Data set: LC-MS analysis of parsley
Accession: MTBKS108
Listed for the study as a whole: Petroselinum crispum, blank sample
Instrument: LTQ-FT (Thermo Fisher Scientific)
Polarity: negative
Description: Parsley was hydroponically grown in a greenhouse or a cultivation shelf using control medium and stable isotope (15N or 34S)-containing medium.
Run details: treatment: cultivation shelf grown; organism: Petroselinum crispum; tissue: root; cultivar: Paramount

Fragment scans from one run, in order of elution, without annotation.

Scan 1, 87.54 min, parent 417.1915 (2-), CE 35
399.076,35|373.233,32|357.330,23|355.184,30|339.253,8|313.082,12|301.206,6|299.233,80|297.298,100|273.330,8

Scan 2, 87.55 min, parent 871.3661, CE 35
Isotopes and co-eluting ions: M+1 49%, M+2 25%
829.720,65|785.487,27|739.898,27|630.915,55|624.231,81|570.283,19|563.516,70|534.435,100|474.477,78|388.116,25

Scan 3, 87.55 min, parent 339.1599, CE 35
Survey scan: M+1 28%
321.293,4|311.194,28|295.212,100|267.170,21|224.154,2|207.082,6

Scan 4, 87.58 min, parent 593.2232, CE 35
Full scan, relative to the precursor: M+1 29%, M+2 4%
577.633,25|575.067,100|549.332,37|547.449,44|514.214,30|487.564,27|473.216,42|300.368,31|299.022,78|193.090,26

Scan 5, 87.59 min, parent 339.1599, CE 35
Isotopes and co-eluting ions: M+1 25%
311.277,26|295.180,100|267.319,21|207.104,6

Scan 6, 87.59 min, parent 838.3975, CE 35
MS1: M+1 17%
820.089,57|803.046,25|776.390,100|723.530,30|698.566,33|619.125,73|508.100,49|507.227,53|451.280,24|415.501,24

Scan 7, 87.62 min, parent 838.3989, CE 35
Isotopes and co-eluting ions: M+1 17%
820.668,44|801.676,23|794.165,100|789.575,26|776.181,13|667.085,37|657.940,18|600.504,17|577.598,15|508.030,37

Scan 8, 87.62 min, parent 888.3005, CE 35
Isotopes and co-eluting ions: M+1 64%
828.176,100|768.220,20|767.593,4|586.023,6|526.071,4

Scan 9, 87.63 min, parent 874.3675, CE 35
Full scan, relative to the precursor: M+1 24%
830.393,100|828.467,35|819.390,46|557.415,19|544.909,29|543.344,19|477.497,36|474.131,18|417.487,20|402.165,66

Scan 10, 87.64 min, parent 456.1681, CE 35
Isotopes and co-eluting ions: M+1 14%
418.339,6|400.161,16|399.241,7|358.384,7|356.322,38|340.247,19|339.242,7|312.236,6|175.918,24|175.010,100

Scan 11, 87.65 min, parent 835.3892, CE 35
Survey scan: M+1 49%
827.141,39|817.211,77|791.657,66|775.052,45|715.461,74|659.033,39|631.641,45|595.379,38|476.115,100|339.306,46

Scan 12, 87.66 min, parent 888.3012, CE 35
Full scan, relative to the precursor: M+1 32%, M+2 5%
828.299,100|827.570,6|768.100,30|586.018,3|526.067,4

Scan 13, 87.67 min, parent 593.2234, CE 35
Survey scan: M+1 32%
577.617,100|576.474,14|575.746,30|573.425,31|558.503,14|550.069,30|524.134,15|522.942,14|445.252,12|439.387,13

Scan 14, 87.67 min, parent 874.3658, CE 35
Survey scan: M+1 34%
859.182,23|853.868,33|830.739,34|815.106,37|814.330,49|732.643,15|630.065,29|580.406,16|538.499,100|377.395,29

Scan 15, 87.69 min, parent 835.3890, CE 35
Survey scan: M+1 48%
826.801,45|792.419,89|789.239,39|715.571,100|660.516,77|609.897,50|595.537,97|565.359,35|416.953,42|339.326,62

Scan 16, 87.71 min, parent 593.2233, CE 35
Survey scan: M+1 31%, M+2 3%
577.229,100|576.534,54|567.092,23|553.870,42|550.514,25|548.382,63|526.226,24|422.050,24|339.075,30|336.221,24

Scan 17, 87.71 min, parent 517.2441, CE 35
498.960,100|490.589,59|481.351,45|457.366,22|456.735,94|429.514,47|417.261,32|349.219,61|343.300,38|314.161,37

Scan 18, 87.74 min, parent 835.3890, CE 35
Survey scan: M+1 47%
818.168,18|817.533,21|790.792,49|787.593,21|776.340,18|539.450,18|506.246,21|417.242,100|338.997,61|295.321,52

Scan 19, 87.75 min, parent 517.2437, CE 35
509.152,18|499.245,28|473.477,46|471.044,21|457.199,100|454.292,22|431.163,15|425.347,36|231.070,25|187.907,22

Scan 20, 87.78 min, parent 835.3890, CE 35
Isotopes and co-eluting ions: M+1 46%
791.564,13|775.636,39|749.723,33|664.646,22|660.198,15|639.242,18|585.285,27|505.948,100|390.140,17|339.677,32

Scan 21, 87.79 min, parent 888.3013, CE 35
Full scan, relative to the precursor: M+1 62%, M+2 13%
852.501,3|829.153,100|828.137,92|769.211,23|768.103,20|647.299,3|586.229,4|527.160,3|525.941,5|396.182,2

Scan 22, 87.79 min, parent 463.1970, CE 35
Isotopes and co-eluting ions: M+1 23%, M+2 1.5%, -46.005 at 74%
449.494,37|448.809,53|447.326,67|433.395,40|421.443,59|419.117,100|403.237,36|378.124,19|377.442,12|208.946,20

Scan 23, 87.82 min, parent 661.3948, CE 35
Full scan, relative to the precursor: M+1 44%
643.527,53|626.298,62|617.234,83|563.424,48|497.425,71|483.075,78|393.266,77|355.168,100|295.000,46|222.989,71

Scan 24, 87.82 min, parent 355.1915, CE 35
337.331,100|336.335,10|327.258,15|325.323,65|313.135,12|311.227,40|309.323,14|307.257,42|281.297,13|226.958,57

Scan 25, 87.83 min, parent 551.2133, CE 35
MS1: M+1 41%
533.261,100|513.450,19|506.191,27|479.555,37|467.136,60|461.248,68|455.240,29|426.269,20|285.232,17|220.050,47

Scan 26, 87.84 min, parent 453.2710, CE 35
417.177,8|407.472,22|399.109,24|381.204,5|357.283,5|355.328,43|339.219,15|337.375,3|313.187,9|175.007,100

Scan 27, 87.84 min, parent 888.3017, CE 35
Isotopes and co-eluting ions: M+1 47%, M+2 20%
829.170,100|828.206,86|781.096,5|769.106,22|768.137,23|647.116,4|586.135,4|531.206,5|499.214,6|465.869,6

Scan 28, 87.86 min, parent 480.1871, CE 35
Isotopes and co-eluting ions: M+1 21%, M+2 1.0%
435.659,15|434.742,26|399.719,12|398.705,46|357.319,31|355.223,44|339.351,58|255.308,100|252.086,12|175.010,76

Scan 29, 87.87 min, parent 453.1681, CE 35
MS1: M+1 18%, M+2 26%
417.154,7|408.320,13|400.144,12|399.135,14|357.317,7|356.298,12|355.274,31|339.211,12|176.058,12|175.021,100

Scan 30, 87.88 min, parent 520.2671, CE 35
505.595,3|503.355,4|502.483,7|501.358,6|433.383,100|153.001,5

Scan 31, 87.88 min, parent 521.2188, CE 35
503.530,17|502.408,19|434.328,100|433.298,57|285.292,59|284.275,22|270.206,19|235.113,48|209.010,21|191.118,18

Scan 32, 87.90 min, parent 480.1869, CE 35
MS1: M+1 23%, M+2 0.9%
435.311,31|434.421,35|433.475,28|417.192,43|399.235,54|355.141,34|339.294,62|313.295,37|255.291,100|175.094,87

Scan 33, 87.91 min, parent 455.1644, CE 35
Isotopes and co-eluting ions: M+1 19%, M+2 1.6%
417.232,7|409.335,9|408.323,17|399.092,18|357.315,10|356.310,7|355.213,41|339.236,14|175.962,10|174.950,100

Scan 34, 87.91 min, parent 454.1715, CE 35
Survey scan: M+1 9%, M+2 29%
408.355,31|407.428,27|400.146,18|398.988,9|356.216,34|355.237,14|340.280,15|339.274,9|176.046,25|174.943,100

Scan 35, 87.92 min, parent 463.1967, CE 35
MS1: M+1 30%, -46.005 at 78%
448.430,84|447.395,100|420.280,28|418.183,40|400.026,13|377.317,13|340.398,13|296.252,23|273.196,14|209.190,37

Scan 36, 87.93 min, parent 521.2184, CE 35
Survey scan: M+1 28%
503.350,23|502.349,17|476.836,11|434.346,94|433.289,100|285.174,56|284.195,25|270.212,13|235.134,69|191.093,37

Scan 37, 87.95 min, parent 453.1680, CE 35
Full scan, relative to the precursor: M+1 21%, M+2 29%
418.290,9|408.359,24|407.372,43|400.171,14|399.061,13|356.352,34|355.216,23|340.281,8|175.996,21|174.993,100

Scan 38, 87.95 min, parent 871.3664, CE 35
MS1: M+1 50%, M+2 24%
857.561,91|852.465,85|839.432,64|806.739,87|769.353,80|725.901,76|647.344,79|619.176,68|448.520,86|337.173,100

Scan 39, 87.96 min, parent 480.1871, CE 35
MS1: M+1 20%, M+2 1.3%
463.132,55|438.180,17|437.363,26|435.329,25|418.474,17|356.221,22|355.321,17|340.334,13|255.264,100|175.059,10

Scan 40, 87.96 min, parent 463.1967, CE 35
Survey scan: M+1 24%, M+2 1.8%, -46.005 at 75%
457.126,8|449.491,11|448.428,18|447.426,100|446.419,36|445.198,20|418.185,34|334.978,5|211.070,6|178.032,5

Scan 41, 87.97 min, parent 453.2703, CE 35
417.187,9|407.440,59|399.099,20|381.296,4|357.316,6|355.310,43|339.296,13|313.186,10|311.361,6|174.970,100

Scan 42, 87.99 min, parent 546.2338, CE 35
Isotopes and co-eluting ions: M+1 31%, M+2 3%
527.896,24|508.036,41|417.250,50|399.090,34|355.337,100|339.380,72|337.189,21|315.323,15|313.095,16|175.051,46

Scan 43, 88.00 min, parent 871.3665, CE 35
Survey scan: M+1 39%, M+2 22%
853.096,100|843.330,32|834.614,52|824.544,31|754.676,53|721.498,32|581.811,50|515.307,55|413.263,40|353.185,51

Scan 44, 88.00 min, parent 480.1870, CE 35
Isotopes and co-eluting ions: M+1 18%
463.556,20|462.684,63|435.404,35|434.701,13|399.265,22|391.215,8|338.223,8|280.998,11|255.272,100|174.951,19

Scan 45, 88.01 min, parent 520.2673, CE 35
504.568,2|502.503,7|501.563,10|489.476,2|476.397,6|474.333,5|433.263,100|152.831,5

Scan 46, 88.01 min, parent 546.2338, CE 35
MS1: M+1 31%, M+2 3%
529.542,83|528.519,37|511.390,64|501.379,100|493.476,37|466.885,47|399.281,46|397.435,82|314.386,81|175.056,42

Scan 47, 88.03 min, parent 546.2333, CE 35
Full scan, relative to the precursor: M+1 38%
528.140,33|502.357,45|500.246,28|490.195,18|471.909,25|422.127,23|398.999,53|357.438,43|339.030,100|175.011,67

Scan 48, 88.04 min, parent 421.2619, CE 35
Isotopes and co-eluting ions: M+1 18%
402.887,38|393.228,18|385.392,17|375.002,66|359.197,26|357.332,100|353.967,30|341.395,18|339.363,51|321.290,62

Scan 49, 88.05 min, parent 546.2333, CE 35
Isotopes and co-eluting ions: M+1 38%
529.117,100|508.998,32|503.483,54|501.600,46|500.918,58|420.393,53|418.372,35|377.011,47|356.389,81|174.982,52

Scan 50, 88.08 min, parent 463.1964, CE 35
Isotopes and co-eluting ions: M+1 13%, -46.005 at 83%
454.754,27|448.247,41|447.359,100|446.501,21|445.256,87|428.000,25|419.331,20|416.966,47|403.038,22|295.343,27

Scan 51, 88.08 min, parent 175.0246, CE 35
130.959,4|126.936,3|114.899,100|113.008,5|100.885,2|84.982,3|72.982,2|70.966,7|59.009,3

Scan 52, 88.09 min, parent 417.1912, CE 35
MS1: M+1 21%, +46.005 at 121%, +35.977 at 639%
400.761,41|399.279,100|373.435,66|371.205,21|357.348,22|355.345,35|299.182,68|297.336,46|289.264,18|269.228,21

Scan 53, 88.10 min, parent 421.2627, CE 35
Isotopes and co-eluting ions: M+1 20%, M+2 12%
404.170,10|403.315,72|377.308,48|375.213,44|357.251,100|341.327,18|339.269,70|325.376,46|321.274,23|208.992,14

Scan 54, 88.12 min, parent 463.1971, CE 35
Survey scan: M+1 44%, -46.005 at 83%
448.538,20|447.448,68|446.488,27|445.445,100|419.060,16|416.690,23|335.176,16|321.239,16|295.174,30|175.021,19

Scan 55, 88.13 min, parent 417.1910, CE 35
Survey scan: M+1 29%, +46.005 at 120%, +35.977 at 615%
399.303,100|398.686,25|397.350,20|373.267,59|371.157,38|357.229,22|355.276,48|299.039,27|283.350,15|243.127,24

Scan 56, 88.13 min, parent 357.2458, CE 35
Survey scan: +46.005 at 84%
341.310,10|339.360,100|323.300,12|315.371,10|313.197,18|310.926,9|299.288,8|285.297,9|273.206,6|257.176,7

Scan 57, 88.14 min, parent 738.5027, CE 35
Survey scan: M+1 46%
720.325,10|706.597,8|694.381,7|676.311,5|675.163,6|632.106,5|631.416,5|617.236,6|476.446,16|279.326,100

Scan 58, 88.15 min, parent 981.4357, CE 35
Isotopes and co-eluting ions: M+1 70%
945.205,38|937.263,47|935.071,40|911.850,62|723.362,100|689.297,79|679.430,46|656.387,34|559.790,37|481.117,46

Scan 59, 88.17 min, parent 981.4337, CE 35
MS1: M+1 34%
952.733,87|937.602,51|907.077,51|867.441,43|739.505,61|723.260,100|679.397,58|481.233,63|429.126,34|403.332,36

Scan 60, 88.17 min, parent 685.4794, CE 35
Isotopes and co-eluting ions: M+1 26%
668.180,6|667.215,18|640.939,6|639.223,8|625.395,7|556.265,6|527.607,6|495.396,6|423.342,19|279.283,100

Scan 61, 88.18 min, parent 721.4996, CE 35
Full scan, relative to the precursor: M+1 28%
681.620,10|677.584,8|661.298,6|647.470,6|615.460,8|483.332,11|465.179,6|393.089,5|391.323,17|255.214,100

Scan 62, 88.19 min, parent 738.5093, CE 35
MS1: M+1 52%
721.173,3|720.287,4|718.013,3|694.640,13|692.233,3|476.109,4|458.491,3|406.945,3|386.289,3|279.250,100

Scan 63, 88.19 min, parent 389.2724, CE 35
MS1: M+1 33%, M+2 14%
373.410,9|372.443,10|371.333,100|343.223,5

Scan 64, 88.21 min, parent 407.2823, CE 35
389.355,100|343.389,5

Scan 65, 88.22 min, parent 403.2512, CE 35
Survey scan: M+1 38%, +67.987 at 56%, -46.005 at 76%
387.265,26|385.237,75|383.129,8|374.879,9|359.320,23|357.136,100|343.107,7|341.293,9|339.220,71|192.230,6

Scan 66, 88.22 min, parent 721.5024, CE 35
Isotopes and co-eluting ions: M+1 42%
703.004,69|686.081,24|683.522,56|678.633,29|659.026,48|538.138,29|483.290,56|465.332,40|464.674,32|391.327,100

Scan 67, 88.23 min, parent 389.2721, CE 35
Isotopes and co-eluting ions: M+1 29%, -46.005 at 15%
373.216,11|372.258,15|371.303,100|343.201,5

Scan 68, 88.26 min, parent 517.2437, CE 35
499.420,76|482.295,69|473.398,68|470.965,100|461.520,53|448.195,24|431.874,23|357.326,66|262.269,20|227.161,26

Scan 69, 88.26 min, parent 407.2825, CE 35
389.335,100|343.375,5

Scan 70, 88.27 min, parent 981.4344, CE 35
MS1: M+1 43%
948.513,65|936.457,80|792.162,62|689.375,48|680.346,29|675.108,39|601.479,41|482.035,58|481.009,100|463.778,38

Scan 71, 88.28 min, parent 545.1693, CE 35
527.446,100|517.622,44|513.146,51|501.265,31|499.298,29|403.266,52|397.259,23|387.307,46|377.115,34|340.879,30

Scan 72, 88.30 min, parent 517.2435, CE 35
513.429,46|500.792,33|499.363,100|482.570,51|481.058,74|471.144,100|463.383,77|453.974,40|429.354,70|327.197,28

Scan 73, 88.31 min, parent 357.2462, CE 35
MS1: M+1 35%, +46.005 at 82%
341.214,17|339.258,100|313.300,9|299.345,5|285.212,9|271.193,7|231.176,5|229.173,5|201.038,5|186.974,6

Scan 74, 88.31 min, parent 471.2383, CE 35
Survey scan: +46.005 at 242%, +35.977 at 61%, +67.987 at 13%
453.327,69|442.307,14|435.379,32|427.302,100|409.346,28|305.127,39|279.224,29|261.129,22|237.045,22|217.180,30

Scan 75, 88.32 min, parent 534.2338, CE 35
517.661,32|516.524,37|515.543,44|507.421,19|499.173,20|498.354,100|497.207,21|496.142,31|491.102,24|455.172,18

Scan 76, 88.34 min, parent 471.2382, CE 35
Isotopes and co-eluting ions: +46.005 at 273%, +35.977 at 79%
453.115,58|435.215,29|427.492,87|426.093,21|425.075,35|409.351,53|311.279,21|305.223,100|261.072,20|237.004,21

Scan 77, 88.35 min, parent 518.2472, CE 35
509.703,17|503.515,47|501.370,100|500.410,75|482.556,12|481.813,40|476.390,13|475.434,11|464.470,13|429.881,11

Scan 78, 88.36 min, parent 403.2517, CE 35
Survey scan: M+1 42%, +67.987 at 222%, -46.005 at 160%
387.375,73|385.232,100|359.193,37|357.243,33|339.350,57|334.991,6|325.191,6|323.383,5|275.042,5|195.057,5

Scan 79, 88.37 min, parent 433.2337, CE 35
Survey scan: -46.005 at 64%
415.274,13|401.415,9|397.262,5|389.024,4|387.266,100|369.414,5|365.246,4|307.291,4|188.801,4|153.012,13

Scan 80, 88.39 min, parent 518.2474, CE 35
503.567,28|501.469,64|500.476,100|481.986,36|480.356,14|475.385,25|473.817,30|464.655,50|430.334,18|359.396,39

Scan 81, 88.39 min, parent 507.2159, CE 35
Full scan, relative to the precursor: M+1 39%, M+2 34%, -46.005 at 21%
492.322,48|489.516,25|488.850,38|476.340,27|471.415,49|463.408,100|461.350,20|381.026,15|286.136,32|168.074,27

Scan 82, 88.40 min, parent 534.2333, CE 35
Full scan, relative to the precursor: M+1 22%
515.902,47|498.474,100|496.374,67|491.275,25|466.497,30|441.299,31|341.024,30|311.020,24|305.136,26|257.879,35

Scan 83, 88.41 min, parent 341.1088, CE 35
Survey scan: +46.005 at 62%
324.706,28|323.387,100|322.221,20|296.778,22|294.918,21|287.110,11|179.031,72|160.918,15|143.038,19|118.928,12

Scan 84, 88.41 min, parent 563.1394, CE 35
545.370,6|469.408,2|443.206,3|431.163,25|409.176,2|391.324,3|269.056,100

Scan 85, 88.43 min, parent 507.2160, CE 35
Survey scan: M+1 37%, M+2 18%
492.174,18|489.861,28|489.171,53|488.117,19|471.426,48|463.311,100|447.218,24|325.677,18|197.066,13|196.165,17

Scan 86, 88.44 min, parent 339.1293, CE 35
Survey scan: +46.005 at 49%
323.258,25|321.232,63|311.387,4|295.283,21|293.145,5|285.059,4|271.037,10|207.135,100|182.959,11|161.031,3

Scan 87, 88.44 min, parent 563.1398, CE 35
545.483,2|519.311,7|517.236,5|502.530,3|500.940,2|443.223,4|431.311,25|423.252,3|311.331,2|269.144,100

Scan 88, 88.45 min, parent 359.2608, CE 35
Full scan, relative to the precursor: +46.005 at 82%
343.394,5|341.325,100

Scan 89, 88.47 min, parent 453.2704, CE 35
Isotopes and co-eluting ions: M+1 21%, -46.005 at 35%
435.289,5|407.344,100|399.070,3|355.319,5|175.031,10

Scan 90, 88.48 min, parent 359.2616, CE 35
343.375,4|341.278,100

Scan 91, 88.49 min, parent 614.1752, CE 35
596.438,61|595.598,72|577.570,36|567.898,100|554.099,90|539.974,79|529.846,44|525.603,38|497.565,36|366.191,34

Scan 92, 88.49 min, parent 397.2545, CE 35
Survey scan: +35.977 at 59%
379.238,100|369.213,28|361.263,16|353.370,39|351.092,13|343.365,32|329.368,12|325.351,9|313.323,38|251.114,79

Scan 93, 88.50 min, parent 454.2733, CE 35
436.243,3|435.476,3|408.253,100|400.305,3|392.442,2|356.180,4|175.201,7

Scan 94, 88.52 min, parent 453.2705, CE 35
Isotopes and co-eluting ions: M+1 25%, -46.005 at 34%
435.153,5|407.379,100|355.324,4|175.007,8

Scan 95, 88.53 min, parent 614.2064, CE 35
596.549,87|570.520,58|568.446,49|556.312,31|554.333,100|523.553,36|493.781,56|489.169,26|455.078,26|394.148,25

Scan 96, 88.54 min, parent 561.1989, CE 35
525.395,27|515.238,100|491.457,37|490.397,31|455.338,26|440.867,40|366.067,52|317.051,37|296.239,46|166.909,30

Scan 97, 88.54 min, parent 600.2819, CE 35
582.490,19|571.861,20|564.462,18|555.904,14|554.320,100|467.251,13|448.396,13|323.293,14|276.058,20|270.093,23

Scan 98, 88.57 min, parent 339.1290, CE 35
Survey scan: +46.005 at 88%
323.275,16|321.261,52|311.200,4|294.702,4|285.116,6|277.287,4|207.058,100|183.025,9|160.988,5|101.088,3

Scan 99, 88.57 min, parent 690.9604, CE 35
673.101,25|672.273,25|647.371,25|646.216,38|645.194,50|644.296,100|643.138,32|602.844,39|563.389,26|420.462,24

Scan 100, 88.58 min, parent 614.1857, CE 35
597.504,47|596.171,36|594.958,40|570.552,41|568.274,38|554.308,100|518.504,29|438.454,32|419.291,33|342.901,27

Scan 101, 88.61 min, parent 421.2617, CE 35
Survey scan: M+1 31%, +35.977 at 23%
403.252,100|377.145,72|374.855,68|357.368,90|343.157,25|339.274,43|325.393,81|323.331,16|321.209,25|277.330,16

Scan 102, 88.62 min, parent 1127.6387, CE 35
1109.807,100|1083.549,90|1082.834,83|1063.056,43|1043.543,50|1029.361,76|1006.524,37|989.513,93|919.398,57|913.578,51

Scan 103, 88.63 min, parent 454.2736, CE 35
435.895,6|410.126,4|408.361,100|356.268,3|200.964,4|175.135,3

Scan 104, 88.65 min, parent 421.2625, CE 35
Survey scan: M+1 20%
403.219,75|377.391,64|375.151,71|357.298,74|339.354,100|318.353,17|277.161,29|267.100,18|242.221,18|241.106,24

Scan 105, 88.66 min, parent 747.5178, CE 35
733.639,12|729.796,28|719.102,17|703.144,15|701.465,18|696.933,11|635.438,18|491.291,12|417.377,33|281.297,100

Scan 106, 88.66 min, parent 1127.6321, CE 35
1089.373,24|1083.417,33|1081.615,13|1077.568,15|1062.789,100|996.677,13|859.793,12|841.978,44|629.880,14|563.331,32

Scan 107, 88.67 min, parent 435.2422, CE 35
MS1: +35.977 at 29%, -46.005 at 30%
417.337,100|416.433,23|391.435,26|389.386,34|388.686,19|377.187,13|371.345,18|277.222,19|209.236,19|160.874,25

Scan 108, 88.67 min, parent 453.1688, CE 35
435.210,6|407.348,100|355.298,3|175.056,8

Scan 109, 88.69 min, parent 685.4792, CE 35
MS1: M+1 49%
667.544,8|653.265,5|639.180,20|610.148,2|606.550,3|588.349,7|571.518,4|447.526,4|422.997,6|279.347,100

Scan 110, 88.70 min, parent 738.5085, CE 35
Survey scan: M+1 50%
720.441,5|692.206,5|666.315,3|664.702,5|554.252,5|476.378,14|466.508,3|458.032,7|384.373,4|279.335,100

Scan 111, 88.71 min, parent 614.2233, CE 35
596.375,76|595.375,35|590.392,36|570.485,55|567.843,100|554.658,61|534.206,30|518.246,31|361.365,49|353.282,32

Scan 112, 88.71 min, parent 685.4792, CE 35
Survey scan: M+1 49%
668.753,19|663.484,11|650.428,12|640.494,35|602.275,16|601.457,13|424.427,21|416.115,14|280.266,41|279.337,100

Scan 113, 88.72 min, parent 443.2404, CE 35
426.162,20|425.158,94|407.071,22|387.407,100|381.075,50|370.863,21|353.326,39|259.010,27|207.175,22|193.230,18

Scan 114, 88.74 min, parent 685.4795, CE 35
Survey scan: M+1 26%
669.498,31|667.639,75|662.028,16|639.195,42|625.230,21|605.775,25|503.383,22|423.281,15|405.282,20|255.226,100

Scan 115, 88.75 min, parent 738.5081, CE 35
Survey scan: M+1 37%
729.781,4|720.103,12|692.225,12|666.309,8|592.335,4|587.221,5|476.374,6|458.452,5|279.317,100|276.305,4

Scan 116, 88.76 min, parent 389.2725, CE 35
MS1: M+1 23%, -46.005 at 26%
373.398,16|372.369,15|371.293,100|344.927,3|343.217,7|213.238,2

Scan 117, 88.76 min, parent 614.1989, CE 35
596.544,100|595.244,46|581.475,28|578.241,31|568.226,57|552.527,27|543.827,33|541.504,30|540.314,25|518.205,25

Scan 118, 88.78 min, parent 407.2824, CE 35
389.454,100|343.359,7
